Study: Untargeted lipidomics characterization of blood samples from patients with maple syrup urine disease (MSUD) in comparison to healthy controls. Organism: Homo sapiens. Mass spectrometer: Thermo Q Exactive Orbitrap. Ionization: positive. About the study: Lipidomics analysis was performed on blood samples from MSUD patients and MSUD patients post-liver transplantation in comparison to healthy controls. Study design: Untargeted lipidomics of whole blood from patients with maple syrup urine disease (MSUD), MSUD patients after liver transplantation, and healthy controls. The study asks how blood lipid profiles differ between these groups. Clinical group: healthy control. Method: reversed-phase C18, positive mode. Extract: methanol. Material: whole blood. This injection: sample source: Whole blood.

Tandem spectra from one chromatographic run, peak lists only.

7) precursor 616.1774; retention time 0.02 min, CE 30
(616.1744 999)
(557.1611 476)
(515.9023 252)
(422.7121 261)

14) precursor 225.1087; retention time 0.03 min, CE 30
(184.0819 60)
(179.0768 280)
(161.0662 307)
(160.0461 300)
(142.0351 999)
(137.0296 258)
(124.0247 78)
(119.0194 547)
(101.0090 159)

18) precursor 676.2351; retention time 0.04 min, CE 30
(616.1736 999)
(557.1655 398)
(536.5067 278)
(466.8344 251)
(263.2943 350)
(198.1498 250)
(121.0108 224)
(119.9879 254)
(55.0320 211)

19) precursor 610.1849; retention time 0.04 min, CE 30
(355.0731 999)
(137.8727 478)
(90.9484 479)
(71.9816 506)

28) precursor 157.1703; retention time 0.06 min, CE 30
(157.1699 999)
(105.4012 73)
(101.1083 101)
(94.9603 75)
(67.2131 76)
(64.1576 70)

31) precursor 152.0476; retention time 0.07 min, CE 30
(152.0476 999)
(75.9400 31)
(72.0734 39)
(59.0739 174)
(58.0661 91)

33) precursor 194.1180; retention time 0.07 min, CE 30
(194.1178 999)
(135.0444 307)
(58.0662 108)
(54.9639 54)

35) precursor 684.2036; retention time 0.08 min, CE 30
(623.8798 656)
(579.7991 654)
(576.5591 682)
(359.0325 999)
(156.1140 703)

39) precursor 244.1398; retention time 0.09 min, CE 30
(226.1782 57)
(179.0767 648)
(161.0661 737)
(161.0078 49)
(160.0455 234)
(142.0354 599)
(137.0297 458)
(119.0195 999)
(101.0092 114)
(91.9389 49)

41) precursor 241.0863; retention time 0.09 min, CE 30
(177.0432 99)
(176.9834 120)
(158.0129 230)
(140.0022 65)
(134.9964 305)
(123.0803 87)
(116.9864 542)
(98.9760 999)
(84.9332 67)

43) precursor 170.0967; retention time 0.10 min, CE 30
(170.0969 999)
(118.8462 103)
(96.0463 106)
(73.0948 82)
(62.0216 75)

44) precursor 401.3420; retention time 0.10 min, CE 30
(263.2869 999)
(245.8003 988)
(116.0949 984)
(94.0688 863)

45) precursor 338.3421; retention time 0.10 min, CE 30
(158.7576 517)
(95.3987 462)
(91.5518 999)
(54.0650 393)
(51.6993 370)
(50.7332 327)

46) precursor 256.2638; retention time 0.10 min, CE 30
(256.2645 999)
(207.7871 556)
(184.8058 623)

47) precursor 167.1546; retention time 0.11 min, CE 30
(167.1545 999)
(107.0860 140)
(82.0305 85)

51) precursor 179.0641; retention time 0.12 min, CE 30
(179.0640 999)
(91.5529 158)
(77.9072 142)
(67.5951 126)
(53.2052 126)

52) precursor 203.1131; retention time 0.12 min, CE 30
(188.9453 574)
(178.1703 606)
(119.0192 999)
(53.0287 459)
(50.0009 465)

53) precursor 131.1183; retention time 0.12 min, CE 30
(131.1182 999)
(84.0813 77)
(75.1004 88)
(60.0416 62)
(58.0743 129)

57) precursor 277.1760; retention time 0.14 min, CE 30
(277.1772 999)
(192.7683 442)
(174.1133 955)
(157.0503 909)
(127.0795 401)
(50.0763 316)

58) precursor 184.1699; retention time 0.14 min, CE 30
(184.1701 361)
(142.0347 306)
(137.0299 373)
(136.0204 156)
(119.0194 999)
(103.9125 157)
(101.0088 210)

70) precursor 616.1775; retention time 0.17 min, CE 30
(616.1757 999)
(557.1642 676)
(541.4315 235)
(386.3232 252)

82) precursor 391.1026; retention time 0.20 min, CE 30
(355.0122 46)
(349.0562 49)
(331.0451 933)
(305.0658 611)
(287.0552 999)
(269.0447 280)
(261.0761 185)
(251.0338 42)
(243.0655 575)
(225.0548 372)
(217.0862 67)
(201.0551 47)
(199.0756 136)
(164.0232 42)
(149.0236 74)
(56.9659 61)

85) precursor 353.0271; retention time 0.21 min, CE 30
(353.0248 999)
(327.0475 31)
(325.0285 79)
(309.0375 105)
(307.0185 14)
(299.0502 22)
(293.0050 21)
(283.0579 14)
(281.0389 141)
(269.0420 15)
(267.0260 20)
(265.0477 66)
(263.0304 15)
(239.0685 20)
(186.0053 25)
(183.9896 44)
(165.9794 30)
(96.9581 40)

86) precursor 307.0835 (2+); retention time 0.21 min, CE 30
(526.2117 248)
(413.2213 198)
(289.0047 418)
(278.2622 204)
(243.0658 255)
(212.7944 200)
(199.2557 190)
(187.4433 201)
(139.6963 195)
(130.0500 260)
(114.8932 359)
(112.8962 331)
(111.5322 178)
(102.3197 189)
(91.5538 999)
(84.0452 244)
(78.3247 195)
(73.0271 212)

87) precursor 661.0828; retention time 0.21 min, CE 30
(661.0813 999)
(546.0568 319)
(528.0418 159)
(527.1588 95)
(488.0492 90)
(474.6797 73)
(381.0075 83)
(354.0264 133)
(353.0239 177)
(212.1745 69)
(181.9951 65)
(178.0259 66)
(136.0624 67)
(112.8965 109)

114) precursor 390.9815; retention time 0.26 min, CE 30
(390.9807 557)
(331.0453 69)
(305.0652 49)
(287.0561 46)
(243.0658 54)
(234.8335 59)
(149.0236 204)
(144.9275 56)
(136.9404 122)
(114.8935 67)
(112.8963 999)
(94.9304 66)
(71.0864 55)

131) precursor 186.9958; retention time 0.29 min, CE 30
(104.9929 999)

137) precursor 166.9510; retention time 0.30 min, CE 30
(166.9512 157)
(143.8934 113)
(126.0225 381)
(121.0844 999)
(113.9157 124)
(108.0115 139)
(94.9305 184)
(76.0965 105)

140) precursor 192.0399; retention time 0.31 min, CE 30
(192.0405 999)
(62.9827 532)
(53.0621 452)

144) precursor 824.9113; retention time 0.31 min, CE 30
(821.4784 71)
(791.6357 67)
(448.9865 81)
(316.9206 134)
(300.9463 263)
(284.9726 161)
(234.9172 231)
(233.1442 63)
(218.9438 400)
(202.9688 160)
(178.8744 81)
(176.8755 178)
(173.9639 67)
(160.9023 65)
(138.9383 65)
(136.9405 999)
(120.9668 68)
(112.8963 239)

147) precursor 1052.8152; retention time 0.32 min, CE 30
(963.9510 202)
(470.7495 223)
(467.7016 242)
(316.9196 958)
(300.9461 304)
(234.9174 609)
(218.9440 876)
(176.8760 255)
(146.9742 211)
(136.9406 999)

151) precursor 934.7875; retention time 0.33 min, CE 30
(862.6892 663)
(487.2046 574)
(454.5034 471)
(183.7926 387)
(136.9400 999)
(114.8937 853)
(68.0305 427)

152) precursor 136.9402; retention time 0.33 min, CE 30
(136.9404 999)
(117.3508 532)
(101.9125 482)
(91.5564 516)
(91.5515 657)
(65.2971 512)

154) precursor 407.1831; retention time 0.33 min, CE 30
(407.1835 161)
(160.9016 726)
(144.9277 526)
(136.9402 111)
(112.8962 999)
(79.0542 75)
(75.8830 74)

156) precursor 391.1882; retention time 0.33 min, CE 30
(287.0537 52)
(167.0327 43)
(149.0238 531)
(144.9275 97)
(136.9404 141)
(112.8963 999)
(99.0793 43)
(71.0863 71)

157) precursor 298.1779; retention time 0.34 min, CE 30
(277.1837 830)
(234.9894 741)
(216.0146 936)
(163.8047 999)
(148.8137 734)
(116.8919 802)
(67.9332 765)

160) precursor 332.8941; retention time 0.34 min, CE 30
(136.9404 999)

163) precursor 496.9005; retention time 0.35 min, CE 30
(234.9175 77)
(218.9436 158)
(136.9404 999)

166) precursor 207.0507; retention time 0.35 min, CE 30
(207.0509 999)
(177.0540 344)
(165.1588 351)
(141.0196 306)
(120.0814 536)
(113.1004 291)
(58.9468 243)

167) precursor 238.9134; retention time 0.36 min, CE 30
(222.3229 337)
(176.2835 308)
(141.2061 340)
(140.9363 440)
(138.9384 999)
(108.1644 376)
(91.5523 350)
(89.0605 420)
(75.8585 275)
(62.8171 294)
(59.3238 264)
(54.2762 263)
(52.5501 252)

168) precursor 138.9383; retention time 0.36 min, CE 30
(110.0843 618)
(94.9304 999)

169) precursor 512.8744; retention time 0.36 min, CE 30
(234.9174 137)
(218.9435 109)
(136.9404 999)

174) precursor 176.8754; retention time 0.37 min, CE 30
(176.8756 999)
(153.0263 14)
(94.9303 52)
(78.9568 24)

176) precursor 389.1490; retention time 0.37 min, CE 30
(389.1533 999)
(332.3657 352)
(248.1095 304)
(209.0094 725)
(147.0812 302)
(139.8422 328)
(71.9469 241)
(61.9684 283)

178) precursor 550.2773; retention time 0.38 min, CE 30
(516.3908 579)
(184.0735 999)
(105.1033 505)
(104.1077 458)
(78.0644 540)

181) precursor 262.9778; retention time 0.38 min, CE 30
(238.9051 169)
(217.7878 169)
(201.9347 181)
(180.9043 605)
(179.0763 272)
(161.0662 270)
(127.0728 164)
(119.0194 416)
(98.9198 999)

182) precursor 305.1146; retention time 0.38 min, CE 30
(293.8704 765)
(223.0240 999)
(108.1914 790)
(101.7856 780)
(90.5565 651)
(71.8239 738)
(71.0554 750)
(65.8362 672)
(59.7847 657)
(52.7048 612)

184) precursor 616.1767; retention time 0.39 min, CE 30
(616.1802 999)
(557.2303 547)
(260.1102 453)
(142.5760 470)
(91.5536 880)
(61.8721 374)
(50.1871 400)

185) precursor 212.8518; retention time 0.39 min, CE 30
(212.8521 999)
(162.8959 33)
(139.1859 29)
(114.8938 94)

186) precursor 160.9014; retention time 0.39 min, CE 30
(160.9017 999)
(135.9972 24)
(84.0815 62)
(78.9567 35)
(76.8756 21)
(69.0518 22)
(60.9698 24)
(58.0227 24)

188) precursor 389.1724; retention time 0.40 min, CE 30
(344.1069 657)
(209.0107 999)
(115.9805 641)

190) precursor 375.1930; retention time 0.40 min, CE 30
(121.9092 119)
(112.8962 999)
(70.9788 104)
(70.9492 98)
(56.0616 102)

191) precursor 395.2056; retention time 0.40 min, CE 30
(395.2068 999)
(339.3236 370)
(280.7456 288)
(157.6419 266)
(118.6614 279)
(108.7953 254)
(91.5536 538)
(62.1922 259)
(57.1399 216)
(53.1195 273)

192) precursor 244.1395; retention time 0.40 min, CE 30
(200.7964 75)
(179.0770 644)
(161.0664 846)
(160.0459 202)
(142.0353 596)
(137.0298 234)
(119.0194 999)
(101.0092 239)
(77.0056 62)
(56.9947 66)

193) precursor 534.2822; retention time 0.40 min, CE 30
(400.4715 999)
(375.0291 804)
(305.8253 768)
(134.8568 719)
(109.8882 697)

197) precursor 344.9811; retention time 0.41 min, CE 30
(266.0577 408)
(127.1083 376)
(119.1142 315)
(94.9306 999)
(86.0114 383)

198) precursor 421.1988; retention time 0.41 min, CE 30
(421.1982 999)
(322.0908 398)
(225.4201 391)
(180.8408 400)
(113.7142 377)
(106.7859 370)
(91.5524 571)
(74.7093 359)
(62.2016 368)

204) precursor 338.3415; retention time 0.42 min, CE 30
(283.3117 915)
(226.6333 984)
(208.2338 894)
(154.6583 869)
(91.5548 999)
(80.6597 799)
(70.7663 848)
(70.7433 753)
(51.3364 767)

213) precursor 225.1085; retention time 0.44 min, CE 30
(179.0766 218)
(161.0661 347)
(160.0458 334)
(142.0352 999)
(137.0297 237)
(124.0249 105)
(119.0194 549)
(101.0091 137)

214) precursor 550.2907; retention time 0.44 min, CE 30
(446.4243 649)
(316.8146 623)
(104.1072 999)
(73.9284 548)

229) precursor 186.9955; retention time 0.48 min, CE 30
(136.8667 101)
(127.0750 118)
(104.9928 999)
(93.0518 106)
(88.0223 449)
(78.1045 111)
(64.0966 90)

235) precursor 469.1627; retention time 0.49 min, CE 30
(412.7125 911)
(317.8480 887)
(209.0502 979)
(192.7871 899)
(191.7988 999)
(89.9699 820)

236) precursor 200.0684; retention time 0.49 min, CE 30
(194.0143 741)
(185.7960 710)
(165.2168 677)
(155.8339 718)
(133.1747 708)
(98.9848 999)
(89.0568 753)

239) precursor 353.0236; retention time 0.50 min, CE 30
(353.0215 724)
(136.3891 316)
(130.2917 337)
(117.4246 365)
(104.6769 353)
(97.9955 325)
(91.5522 999)
(89.4559 273)
(66.7926 260)

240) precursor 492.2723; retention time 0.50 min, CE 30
(398.3307 999)
(193.0727 917)
(136.8768 815)
(95.8824 688)
(71.1031 699)

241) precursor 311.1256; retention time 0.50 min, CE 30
(215.8699 999)
(141.0562 791)
(74.9069 753)
(69.0062 823)

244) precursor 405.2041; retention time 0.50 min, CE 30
(309.2819 154)
(241.7319 150)
(114.7788 165)
(91.5536 999)
(91.2148 134)
(87.4411 150)
(78.2333 141)
(77.2670 137)
(74.4334 148)
(73.2545 134)
(67.9857 118)

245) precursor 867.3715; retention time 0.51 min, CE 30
(453.1661 999)
(388.0632 189)
(207.9689 171)
(109.9155 166)
(107.9986 173)

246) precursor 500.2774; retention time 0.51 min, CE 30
(440.6685 580)
(391.8386 575)
(257.0930 532)
(179.8764 500)
(147.0076 563)
(86.1217 494)
(86.0972 999)
(66.9632 394)

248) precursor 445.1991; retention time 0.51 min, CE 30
(442.8508 821)
(343.8021 999)
(235.2656 888)
(133.9158 794)

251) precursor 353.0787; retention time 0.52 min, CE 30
(150.8867 817)
(91.5554 707)
(86.3331 689)
(84.7380 999)
(72.7108 709)
(54.7751 633)
(52.6996 602)

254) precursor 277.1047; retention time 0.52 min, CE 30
(277.1056 999)
(214.1370 563)
(207.4897 551)
(192.4711 503)
(126.5000 429)
(122.5206 477)
(91.5534 800)
(91.3157 420)
(68.3955 472)
(54.0955 353)

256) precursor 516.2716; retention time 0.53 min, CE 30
(313.9001 367)
(303.2828 358)
(166.0637 347)
(112.9794 360)
(102.1281 999)
(64.0725 372)
(57.0789 269)

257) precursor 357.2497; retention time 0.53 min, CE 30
(357.2498 999)
(277.3210 453)
(181.1597 467)
(117.9010 479)
(53.9565 337)
